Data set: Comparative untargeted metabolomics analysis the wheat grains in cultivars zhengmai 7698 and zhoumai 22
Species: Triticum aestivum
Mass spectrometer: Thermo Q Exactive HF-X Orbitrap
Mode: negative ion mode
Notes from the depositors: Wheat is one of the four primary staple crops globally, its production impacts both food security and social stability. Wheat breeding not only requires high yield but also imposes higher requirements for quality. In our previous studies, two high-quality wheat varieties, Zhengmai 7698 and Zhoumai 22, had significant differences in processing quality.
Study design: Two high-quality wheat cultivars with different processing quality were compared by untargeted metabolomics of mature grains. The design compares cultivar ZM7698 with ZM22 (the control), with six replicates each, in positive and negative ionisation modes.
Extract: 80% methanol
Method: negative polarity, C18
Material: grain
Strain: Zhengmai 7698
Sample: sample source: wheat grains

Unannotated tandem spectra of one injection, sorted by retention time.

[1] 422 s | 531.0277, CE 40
79.079 = 27%
102.948 = 26%
107.998 = 23%
109.033 = 24%
146.939 = 65%
174.958 = 49%
190.930 = 71%
258.920 = 34%
300.966 = 26%
301.001 = 78%
333.991 = 24%
342.942 = 26%
395.182 = 42%
397.925 = 27%
471.006 = 51%
511.018 = 80%
531.021 = 100%

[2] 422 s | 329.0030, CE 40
59.013 = 5%
90.933 = 12%
134.922 = 5%
139.113 = 6%
146.924 = 11%
188.045 = 6%
192.932 = 6%
202.994 = 10%
213.830 = 100%
240.989 = 37%
260.996 = 7%
268.983 = 36%
288.996 = 39%
300.991 = 32%
308.998 = 42%
329.001 = 84%

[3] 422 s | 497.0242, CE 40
64.036 = 15%
68.995 = 19%
89.024 = 35%
112.918 = 13%
112.985 = 30%
157.013 = 38%
188.020 = 15%
213.773 = 22%
213.815 = 100%
213.853 = 35%
213.883 = 16%
213.920 = 14%
292.989 = 26%
300.991 = 44%
313.739 = 14%
340.991 = 20%
397.006 = 14%
397.238 = 16%
457.006 = 29%
477.008 = 46%

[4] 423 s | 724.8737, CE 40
83.933 = 12%
87.874 = 11%
157.887 = 11%
215.842 = 100%
215.868 = 21%
301.000 = 39%
374.389 = 12%
503.426 = 14%

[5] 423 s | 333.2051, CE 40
87.044 = 24%
96.960 = 8%
98.100 = 3%
112.985 = 21%
139.113 = 4%
159.008 = 4%
193.085 = 6%
204.993 = 3%
209.004 = 4%
216.992 = 14%
223.173 = 12%
228.990 = 4%
243.138 = 7%
244.986 = 5%
245.156 = 10%
247.135 = 10%
252.992 = 7%
264.993 = 15%
265.148 = 18%
266.986 = 24%
272.999 = 6%
275.130 = 5%
277.146 = 12%
284.999 = 10%
292.990 = 11%
297.188 = 4%
300.971 = 4%
301.002 = 6%
303.197 = 4%
304.988 = 9%
307.153 = 4%
312.998 = 12%
315.162 = 6%
315.202 = 10%
331.193 = 9%
333.206 = 100%

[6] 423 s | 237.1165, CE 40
79.957 = 3%
92.995 = 4%
96.959 = 79%
128.997 = 2%
142.993 = 3%
152.998 = 2%
168.993 = 2%
170.989 = 6%
176.997 = 3%
188.998 = 3%
192.990 = 2%
197.004 = 4%
197.024 = 2%
214.894 = 18%
214.920 = 7%
216.989 = 35%
237.116 = 100%

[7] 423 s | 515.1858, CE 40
112.984 = 7%
118.966 = 4%
146.960 = 44%
174.931 = 2%
174.955 = 100%
242.943 = 48%
310.931 = 15%
311.228 = 2%
379.214 = 3%

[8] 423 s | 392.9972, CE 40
87.883 = 7%
96.904 = 7%
120.841 = 9%
202.995 = 10%
264.993 = 23%
266.991 = 26%
278.988 = 10%
284.997 = 15%
292.985 = 15%
300.985 = 24%
306.985 = 12%
312.997 = 30%
324.995 = 11%
326.991 = 11%
332.984 = 14%
347.159 = 11%
352.994 = 56%
372.999 = 50%
392.997 = 100%

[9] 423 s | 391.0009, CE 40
67.081 = 6%
118.976 = 6%
204.989 = 7%
213.880 = 53%
213.906 = 47%
254.989 = 9%
264.992 = 9%
266.988 = 9%
273.004 = 7%
274.999 = 7%
277.181 = 7%
290.990 = 7%
300.981 = 26%
302.991 = 26%
304.989 = 22%
311.004 = 6%
322.993 = 6%
323.224 = 7%
330.986 = 20%
350.995 = 43%
370.988 = 41%
390.996 = 100%

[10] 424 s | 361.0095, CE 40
61.949 = 8%
89.023 = 66%
92.915 = 8%
112.985 = 14%
116.996 = 8%
157.011 = 73%
204.992 = 10%
213.879 = 45%
213.905 = 100%
221.156 = 9%
252.993 = 34%
254.988 = 13%
272.998 = 18%
280.984 = 13%
293.179 = 12%
301.000 = 57%
321.000 = 36%
332.994 = 9%
340.994 = 60%
349.275 = 8%

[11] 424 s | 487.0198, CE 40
57.034 = 100%
59.013 = 33%
99.045 = 54%
152.199 = 26%
300.970 = 67%
301.011 = 67%
302.990 = 33%
340.991 = 36%
355.350 = 28%
407.010 = 31%
426.990 = 55%
447.003 = 48%
467.006 = 57%

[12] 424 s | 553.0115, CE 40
93.075 = 9%
112.986 = 15%
215.173 = 12%
215.198 = 100%
301.004 = 27%
336.142 = 11%
473.010 = 12%
533.021 = 14%
553.009 = 19%

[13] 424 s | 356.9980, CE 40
52.041 = 9%
112.985 = 25%
116.996 = 12%
141.921 = 11%
214.749 = 100%
235.950 = 12%
240.993 = 41%
242.986 = 11%
252.991 = 18%
266.991 = 31%
268.987 = 17%
276.993 = 28%
288.940 = 30%
288.991 = 20%
290.991 = 41%
296.997 = 49%
301.005 = 34%
308.999 = 13%
316.990 = 64%
336.999 = 64%

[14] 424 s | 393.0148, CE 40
214.774 = 20%
216.991 = 21%
256.987 = 28%
264.992 = 38%
266.990 = 62%
292.987 = 21%
300.992 = 49%
302.989 = 17%
306.985 = 26%
312.994 = 33%
332.998 = 74%
352.993 = 100%
372.994 = 81%

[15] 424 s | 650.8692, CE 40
63.053 = 8%
85.017 = 9%
174.957 = 15%
214.972 = 100%
214.997 = 13%
279.878 = 9%
300.989 = 32%
530.153 = 9%

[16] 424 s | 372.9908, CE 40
51.009 = 9%
96.960 = 13%
98.089 = 8%
103.112 = 9%
118.966 = 12%
146.962 = 63%
159.030 = 9%
174.955 = 100%
180.100 = 10%
208.978 = 25%
216.992 = 18%
225.010 = 29%
228.993 = 19%
248.997 = 15%
264.991 = 21%
266.987 = 57%
272.206 = 9%
284.999 = 10%
292.986 = 21%
299.131 = 9%
300.999 = 43%
304.914 = 80%
304.988 = 20%
305.177 = 10%
306.985 = 14%
312.997 = 34%
324.995 = 13%
332.989 = 57%
352.994 = 62%
357.014 = 64%

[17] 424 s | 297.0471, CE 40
92.928 = 9%
102.957 = 4%
116.987 = 4%
132.981 = 6%
136.844 = 3%
149.009 = 52%
160.978 = 15%
190.994 = 4%
228.967 = 4%
228.989 = 25%
237.000 = 4%
248.999 = 12%
256.988 = 25%
264.984 = 25%
276.994 = 30%
281.019 = 11%
297.051 = 100%

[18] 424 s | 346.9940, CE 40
87.892 = 9%
96.907 = 9%
213.778 = 74%
213.804 = 96%
238.995 = 16%
240.990 = 47%
259.001 = 13%
267.215 = 12%
278.990 = 53%
279.162 = 35%
286.995 = 13%
298.996 = 12%
300.978 = 41%
306.987 = 100%
314.187 = 9%
326.994 = 87%
329.314 = 11%

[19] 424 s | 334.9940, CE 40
108.989 = 12%
125.024 = 13%
177.021 = 13%
178.993 = 23%
216.994 = 9%
228.992 = 42%
244.986 = 13%
247.003 = 14%
249.000 = 12%
254.989 = 13%
264.992 = 15%
266.990 = 51%
274.998 = 30%
294.986 = 49%
300.998 = 17%
314.993 = 100%
317.218 = 11%

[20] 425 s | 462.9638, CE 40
102.948 = 15%
112.985 = 11%
118.993 = 10%
146.940 = 21%
165.150 = 7%
168.989 = 83%
174.958 = 8%
190.930 = 24%
215.871 = 73%
218.986 = 100%
233.085 = 8%
240.993 = 7%
268.986 = 20%
290.992 = 8%
300.975 = 11%
301.008 = 9%
326.990 = 8%
356.992 = 7%
363.001 = 8%
383.002 = 8%
395.178 = 16%
402.993 = 20%
412.499 = 7%
418.974 = 79%
422.996 = 12%
443.005 = 30%

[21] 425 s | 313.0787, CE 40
74.989 = 25%
91.021 = 100%
93.000 = 7%
127.112 = 3%
146.961 = 3%
155.108 = 4%
171.101 = 7%
174.957 = 4%
176.961 = 2%
201.113 = 8%
216.991 = 3%
244.985 = 2%
252.992 = 5%
264.990 = 2%
272.997 = 7%
277.219 = 4%
292.993 = 6%
295.227 = 14%
297.051 = 5%
301.002 = 3%

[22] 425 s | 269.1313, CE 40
62.963 = 89%
108.990 = 3%
116.995 = 4%
132.980 = 5%
154.992 = 3%
164.998 = 3%
168.816 = 2%
178.994 = 3%
182.988 = 4%
200.882 = 3%
200.998 = 3%
202.994 = 3%
207.177 = 4%
209.004 = 4%
214.247 = 32%
214.273 = 4%
220.986 = 3%
228.989 = 28%
240.992 = 6%
248.997 = 22%
251.168 = 4%
269.131 = 100%

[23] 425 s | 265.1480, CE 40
79.957 = 2%
96.959 = 70%
112.984 = 8%
113.867 = 1%
128.996 = 3%
166.995 = 2%
176.998 = 2%
178.992 = 9%
194.990 = 2%
197.004 = 2%
200.160 = 2%
204.992 = 3%
214.009 = 7%
214.035 = 16%
216.989 = 25%
224.999 = 3%
236.997 = 2%
244.988 = 26%
245.013 = 3%
265.148 = 100%

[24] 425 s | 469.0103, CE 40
82.920 = 12%
102.939 = 11%
112.984 = 56%
120.935 = 12%
144.157 = 13%
204.990 = 11%
245.787 = 13%
264.993 = 19%
301.008 = 33%
302.990 = 13%
340.988 = 17%
368.986 = 18%
388.990 = 32%
408.994 = 32%
428.992 = 34%
449.004 = 47%
469.008 = 100%

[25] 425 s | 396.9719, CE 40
71.929 = 6%
90.933 = 15%
96.960 = 11%
146.924 = 9%
180.989 = 12%
182.051 = 24%
187.127 = 6%
192.931 = 13%
230.989 = 18%
240.992 = 10%
280.986 = 9%
288.992 = 12%
290.986 = 32%
300.996 = 44%
306.981 = 8%
308.999 = 11%
316.994 = 8%
328.989 = 24%
329.176 = 12%
329.237 = 12%
330.979 = 100%
336.223 = 40%
336.994 = 12%
339.981 = 6%
356.986 = 61%
358.942 = 7%
376.993 = 48%

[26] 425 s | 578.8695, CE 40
102.956 = 100%
112.985 = 56%
125.880 = 13%
214.030 = 98%
214.056 = 83%
238.935 = 36%
241.247 = 12%
264.718 = 12%
300.987 = 53%
306.923 = 38%
310.147 = 12%
518.297 = 13%

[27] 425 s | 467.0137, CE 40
70.963 = 8%
96.960 = 18%
142.899 = 8%
145.147 = 8%
213.840 = 25%
213.865 = 100%
286.708 = 7%
300.988 = 39%
340.989 = 11%
386.990 = 17%
406.992 = 8%
427.003 = 15%
447.003 = 26%

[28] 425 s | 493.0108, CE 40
55.976 = 5%
78.958 = 28%
84.119 = 6%
112.985 = 8%
152.996 = 10%
171.007 = 9%
214.122 = 100%
229.016 = 7%
254.009 = 6%
288.938 = 11%
301.002 = 23%
318.831 = 6%
392.983 = 11%
412.994 = 9%
432.999 = 13%
453.002 = 11%
473.011 = 19%

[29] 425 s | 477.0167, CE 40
78.958 = 19%
158.862 = 21%
245.016 = 16%
273.951 = 19%
300.975 = 100%
301.017 = 34%
302.988 = 21%
376.992 = 27%
396.990 = 20%
416.999 = 34%
456.997 = 56%

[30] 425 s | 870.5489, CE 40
63.903 = 19%
139.106 = 19%
300.993 = 100%
437.190 = 22%

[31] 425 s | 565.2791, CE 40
84.003 = 10%
89.024 = 14%
112.986 = 16%
157.012 = 14%
236.270 = 12%
243.101 = 100%
244.926 = 9%
261.115 = 13%
292.993 = 12%
300.985 = 30%
465.000 = 18%
485.010 = 11%
545.014 = 16%
565.279 = 80%

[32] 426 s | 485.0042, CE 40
72.924 = 11%
137.094 = 9%
153.811 = 10%
160.017 = 11%
161.801 = 12%
164.017 = 10%
166.058 = 10%
175.042 = 28%
177.205 = 11%
214.155 = 61%
214.182 = 100%
216.990 = 10%
280.878 = 11%
300.975 = 36%
301.016 = 17%
404.986 = 14%
444.996 = 14%
464.997 = 24%
485.006 = 58%

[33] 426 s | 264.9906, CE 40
55.035 = 1%
63.016 = 1%
68.995 = 2%
79.957 = 2%
96.959 = 52%
112.984 = 6%
153.945 = 1%
176.998 = 2%
178.992 = 10%
200.999 = 1%
204.808 = 1%
204.992 = 2%
216.989 = 26%
225.000 = 3%
234.955 = 1%
236.998 = 2%
244.983 = 24%
264.990 = 100%

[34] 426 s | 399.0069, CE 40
189.960 = 16%
216.990 = 18%
264.991 = 17%
290.990 = 52%
293.262 = 18%
301.003 = 100%
318.985 = 40%
338.993 = 95%
358.994 = 87%
378.991 = 93%

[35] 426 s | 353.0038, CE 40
96.953 = 8%
96.960 = 35%
120.962 = 31%
136.846 = 9%
148.957 = 94%
215.186 = 100%
216.944 = 43%
216.991 = 27%
264.993 = 35%
266.986 = 66%
284.933 = 10%
284.999 = 16%
285.211 = 29%
286.993 = 11%
292.987 = 19%
300.988 = 27%
304.987 = 11%
311.699 = 9%
312.995 = 42%
332.987 = 63%

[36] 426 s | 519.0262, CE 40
74.917 = 9%
93.954 = 10%
110.976 = 40%
119.049 = 10%
125.997 = 11%
154.812 = 11%
178.949 = 23%
178.965 = 15%
187.134 = 11%
208.896 = 11%
213.770 = 100%
288.947 = 11%
300.986 = 51%
334.996 = 15%
350.983 = 12%
438.991 = 13%
458.993 = 15%
479.008 = 16%
499.003 = 21%

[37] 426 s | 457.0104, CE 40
108.990 = 16%
116.020 = 13%
133.863 = 15%
146.962 = 16%
151.076 = 24%
174.956 = 26%
214.013 = 15%
214.039 = 21%
214.078 = 32%
214.117 = 100%
214.155 = 17%
222.086 = 13%
228.949 = 13%
300.972 = 18%
301.026 = 15%
356.997 = 21%
376.993 = 45%
396.996 = 46%
416.995 = 43%
436.997 = 51%
457.007 = 93%

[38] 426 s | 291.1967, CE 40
86.986 = 5%
87.008 = 5%
112.985 = 24%
116.995 = 4%
146.962 = 4%
154.974 = 7%
166.994 = 7%
171.988 = 4%
174.956 = 8%
183.049 = 3%
187.000 = 10%
200.998 = 4%
202.995 = 10%
204.991 = 12%
223.001 = 10%
230.988 = 9%
239.840 = 4%
240.991 = 9%
242.989 = 5%
247.208 = 8%
250.992 = 21%
263.166 = 5%
271.008 = 10%
277.699 = 4%
291.201 = 100%

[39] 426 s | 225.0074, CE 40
74.990 = 7%
89.023 = 16%
92.995 = 2%
112.985 = 2%
150.988 = 5%
156.990 = 3%
157.011 = 7%
176.997 = 4%
179.056 = 3%
185.003 = 3%
204.990 = 20%
205.009 = 4%
208.953 = 3%
208.976 = 77%
214.980 = 18%
225.008 = 100%

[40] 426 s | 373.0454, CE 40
53.035 = 6%
62.003 = 7%
89.043 = 7%
96.960 = 6%
118.966 = 10%
146.960 = 55%
153.123 = 6%
174.956 = 70%
178.043 = 6%
208.976 = 38%
216.992 = 15%
223.030 = 9%
225.007 = 53%
228.992 = 9%
254.057 = 9%
264.964 = 6%
264.994 = 21%
266.987 = 34%
281.221 = 7%
284.998 = 13%
289.809 = 7%
292.987 = 14%
300.985 = 18%
302.991 = 8%
304.914 = 50%
304.986 = 10%
312.995 = 19%
332.989 = 35%
352.994 = 52%
357.014 = 100%
358.996 = 14%
